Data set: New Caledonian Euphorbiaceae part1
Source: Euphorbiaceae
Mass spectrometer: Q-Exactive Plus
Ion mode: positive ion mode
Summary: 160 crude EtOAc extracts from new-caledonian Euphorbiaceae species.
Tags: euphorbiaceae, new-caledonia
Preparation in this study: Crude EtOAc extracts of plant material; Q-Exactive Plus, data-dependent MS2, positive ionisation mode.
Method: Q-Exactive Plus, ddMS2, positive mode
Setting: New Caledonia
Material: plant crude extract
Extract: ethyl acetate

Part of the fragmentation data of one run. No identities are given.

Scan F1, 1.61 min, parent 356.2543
| mz | Intensity (%) |
| ---: | ---: |
| 85.065 | 10 |
| 96.081 | 6 |
| 113.060 | 8 |
| 114.091 | 100 |
| 115.095 | 3 |
| 131.118 | 11 |
| 190.122 | 4 |
| 208.133 | 20 |
| 227.175 | 13 |
| 244.202 | 5 |

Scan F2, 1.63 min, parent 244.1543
| mz | Intensity (%) |
| ---: | ---: |
| 85.065 | 74 |
| 86.069 | 3 |
| 96.081 | 1 |
| 113.060 | 43 |
| 114.063 | 2 |
| 114.091 | 100 |
| 115.095 | 5 |
| 132.102 | 17 |
| 166.995 | 2 |
| 185.006 | 2 |

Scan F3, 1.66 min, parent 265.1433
| mz | Intensity (%) |
| ---: | ---: |
| 95.049 | 43 |
| 119.086 | 68 |
| 135.080 | 80 |
| 147.080 | 50 |
| 159.080 | 43 |
| 159.117 | 48 |
| 161.096 | 56 |
| 175.075 | 100 |
| 175.111 | 44 |
| 187.111 | 42 |

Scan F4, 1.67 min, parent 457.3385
| mz | Intensity (%) |
| ---: | ---: |
| 96.081 | 12 |
| 114.091 | 100 |
| 131.118 | 12 |
| 209.165 | 9 |
| 227.175 | 44 |
| 228.159 | 19 |
| 244.202 | 19 |
| 340.260 | 15 |
| 357.286 | 11 |
| 439.329 | 14 |

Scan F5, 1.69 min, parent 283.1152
| mz | Intensity (%) |
| ---: | ---: |
| 64.949 | 1 |
| 89.060 | 6 |
| 200.200 | 2 |
| 224.927 | 3 |
| 265.141 | 2 |
| 283.115 | 100 |

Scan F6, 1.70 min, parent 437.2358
| mz | Intensity (%) |
| ---: | ---: |
| 149.023 | 5 |
| 233.176 | 1 |
| 263.157 | 1 |
| 355.311 | 1 |
| 437.235 | 100 |

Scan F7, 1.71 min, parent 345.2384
| mz | Intensity (%) |
| ---: | ---: |
| 96.081 | 5 |
| 98.060 | 7 |
| 114.091 | 100 |
| 132.102 | 16 |
| 137.060 | 16 |
| 227.175 | 8 |
| 228.159 | 58 |
| 229.163 | 6 |
| 245.186 | 17 |
| 327.227 | 20 |

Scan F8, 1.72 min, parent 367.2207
| mz | Intensity (%) |
| ---: | ---: |
| 244.850 | 1 |
| 283.079 | 4 |
| 333.018 | 1 |
| 341.119 | 15 |
| 367.220 | 100 |

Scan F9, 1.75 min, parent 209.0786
| mz | Intensity (%) |
| ---: | ---: |
| 121.065 | 6 |
| 134.920 | 5 |
| 149.060 | 11 |
| 152.930 | 10 |
| 167.954 | 10 |
| 185.928 | 35 |
| 185.964 | 21 |
| 186.929 | 14 |
| 203.938 | 100 |
| 209.078 | 43 |

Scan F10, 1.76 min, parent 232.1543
| mz | Intensity (%) |
| ---: | ---: |
| 55.055 | 9 |
| 62.061 | 36 |
| 83.086 | 48 |
| 97.102 | 12 |
| 111.081 | 12 |
| 196.133 | 100 |
| 197.135 | 9 |
| 214.144 | 77 |
| 215.033 | 10 |
| 226.954 | 24 |

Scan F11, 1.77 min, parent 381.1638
| mz | Intensity (%) |
| ---: | ---: |
| 134.058 | 13 |
| 177.054 | 4 |
| 243.083 | 5 |
| 270.094 | 17 |
| 296.110 | 32 |
| 297.114 | 3 |
| 323.121 | 23 |
| 354.152 | 100 |
| 355.155 | 14 |
| 381.160 | 63 |

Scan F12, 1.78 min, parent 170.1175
| mz | Intensity (%) |
| ---: | ---: |
| 55.055 | 48 |
| 72.045 | 48 |
| 79.055 | 38 |
| 83.086 | 80 |
| 89.071 | 61 |
| 97.101 | 100 |
| 107.086 | 77 |
| 124.112 | 41 |
| 125.096 | 74 |
| 135.080 | 32 |

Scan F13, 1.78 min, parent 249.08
| mz | Intensity (%) |
| ---: | ---: |
| 114.091 | 22 |
| 115.095 | 1 |
| 129.033 | 4 |
| 161.060 | 3 |
| 175.039 | 3 |
| 189.054 | 100 |
| 190.058 | 11 |
| 207.065 | 8 |

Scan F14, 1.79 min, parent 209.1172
| mz | Intensity (%) |
| ---: | ---: |
| 107.086 | 45 |
| 121.065 | 70 |
| 121.101 | 45 |
| 131.085 | 96 |
| 145.101 | 58 |
| 149.096 | 100 |
| 163.112 | 45 |
| 191.106 | 47 |
| 203.938 | 58 |
| 209.117 | 48 |

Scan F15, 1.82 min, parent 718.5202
| mz | Intensity (%) |
| ---: | ---: |
| 54.929 | 1 |
| 65.976 | 1 |
| 74.977 | 1 |
| 104.943 | 1 |
| 205.048 | 2 |
| 676.007 | 1 |
| 718.519 | 100 |

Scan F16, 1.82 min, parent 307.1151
| mz | Intensity (%) |
| ---: | ---: |
| 70.066 | 4 |
| 77.878 | 4 |
| 97.121 | 3 |
| 109.120 | 3 |
| 172.172 | 4 |
| 232.070 | 100 |
| 233.071 | 4 |
| 233.968 | 3 |
| 276.095 | 6 |
| 307.115 | 19 |

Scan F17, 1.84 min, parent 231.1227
| mz | Intensity (%) |
| ---: | ---: |
| 55.055 | 15 |
| 57.034 | 16 |
| 69.070 | 13 |
| 83.086 | 100 |
| 84.089 | 5 |
| 111.081 | 39 |
| 129.091 | 6 |
| 139.075 | 7 |
| 157.086 | 16 |
| 175.096 | 19 |

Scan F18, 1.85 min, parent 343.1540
| mz | Intensity (%) |
| ---: | ---: |
| 69.034 | 24 |
| 137.059 | 12 |
| 181.049 | 100 |
| 201.091 | 10 |
| 209.096 | 11 |
| 213.091 | 9 |
| 217.086 | 35 |
| 229.086 | 13 |
| 297.146 | 11 |
| 311.126 | 11 |

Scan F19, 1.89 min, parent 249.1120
| mz | Intensity (%) |
| ---: | ---: |
| 129.070 | 18 |
| 131.085 | 30 |
| 159.080 | 71 |
| 161.096 | 21 |
| 171.080 | 16 |
| 187.075 | 45 |
| 189.091 | 32 |
| 204.078 | 28 |
| 231.101 | 22 |
| 249.112 | 100 |

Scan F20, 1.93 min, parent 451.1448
| mz | Intensity (%) |
| ---: | ---: |
| 69.034 | 16 |
| 73.029 | 9 |
| 81.034 | 16 |
| 85.029 | 44 |
| 97.029 | 18 |
| 99.044 | 19 |
| 103.039 | 23 |
| 109.029 | 36 |
| 127.039 | 100 |
| 145.049 | 14 |

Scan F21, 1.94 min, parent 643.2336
| mz | Intensity (%) |
| ---: | ---: |
| 151.039 | 64 |
| 354.116 | 16 |
| 500.136 | 35 |
| 531.167 | 49 |
| 558.179 | 100 |
| 585.193 | 20 |
| 589.209 | 42 |
| 616.220 | 94 |
| 617.220 | 17 |
| 643.231 | 41 |

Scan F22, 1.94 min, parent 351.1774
| mz | Intensity (%) |
| ---: | ---: |
| 60.056 | 5 |
| 64.078 | 3 |
| 86.035 | 11 |
| 141.066 | 2 |
| 248.139 | 100 |
| 249.142 | 10 |
| 274.118 | 2 |
| 316.139 | 1 |
| 351.178 | 2 |

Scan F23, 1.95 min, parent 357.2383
| mz | Intensity (%) |
| ---: | ---: |
| 85.065 | 23 |
| 96.081 | 9 |
| 113.060 | 16 |
| 114.091 | 100 |
| 132.102 | 12 |
| 190.123 | 6 |
| 208.133 | 21 |
| 227.175 | 8 |
| 228.159 | 21 |
| 245.186 | 9 |

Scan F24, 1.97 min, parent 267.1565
| mz | Intensity (%) |
| ---: | ---: |
| 65.905 | 5 |
| 73.047 | 16 |
| 91.058 | 22 |
| 165.055 | 5 |
| 181.050 | 19 |
| 208.091 | 18 |
| 220.883 | 6 |
| 248.139 | 31 |
| 249.144 | 20 |
| 267.157 | 100 |

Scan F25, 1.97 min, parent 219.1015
| mz | Intensity (%) |
| ---: | ---: |
| 131.085 | 25 |
| 141.070 | 17 |
| 157.065 | 20 |
| 159.080 | 28 |
| 169.064 | 15 |
| 174.067 | 50 |
| 175.074 | 12 |
| 189.091 | 100 |
| 201.091 | 43 |
| 219.101 | 46 |

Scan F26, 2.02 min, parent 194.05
| mz | Intensity (%) |
| ---: | ---: |
| 117.034 | 11 |
| 133.028 | 76 |
| 134.032 | 11 |
| 137.060 | 13 |
| 145.028 | 86 |
| 149.060 | 18 |
| 165.055 | 16 |
| 177.055 | 100 |
| 178.026 | 28 |
| 194.053 | 91 |

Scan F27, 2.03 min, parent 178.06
| mz | Intensity (%) |
| ---: | ---: |
| 89.039 | 9 |
| 117.034 | 45 |
| 118.037 | 6 |
| 134.956 | 7 |
| 135.044 | 6 |
| 145.028 | 100 |
| 146.032 | 19 |
| 149.060 | 24 |
| 150.951 | 7 |
| 178.058 | 6 |

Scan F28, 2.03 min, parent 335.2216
| mz | Intensity (%) |
| ---: | ---: |
| 95.086 | 75 |
| 107.086 | 70 |
| 119.086 | 56 |
| 121.065 | 43 |
| 135.080 | 79 |
| 147.117 | 52 |
| 163.075 | 100 |
| 171.117 | 54 |
| 173.132 | 47 |
| 181.086 | 70 |

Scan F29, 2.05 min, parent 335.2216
| mz | Intensity (%) |
| ---: | ---: |
| 95.086 | 87 |
| 107.086 | 72 |
| 119.086 | 75 |
| 121.101 | 46 |
| 135.080 | 78 |
| 147.117 | 56 |
| 163.075 | 100 |
| 171.117 | 51 |
| 173.132 | 60 |
| 181.086 | 59 |

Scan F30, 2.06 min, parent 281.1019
| mz | Intensity (%) |
| ---: | ---: |
| 69.034 | 19 |
| 98.060 | 18 |
| 109.029 | 21 |
| 157.064 | 29 |
| 159.080 | 20 |
| 185.059 | 17 |
| 213.054 | 18 |
| 218.094 | 32 |
| 221.080 | 40 |
| 263.091 | 100 |
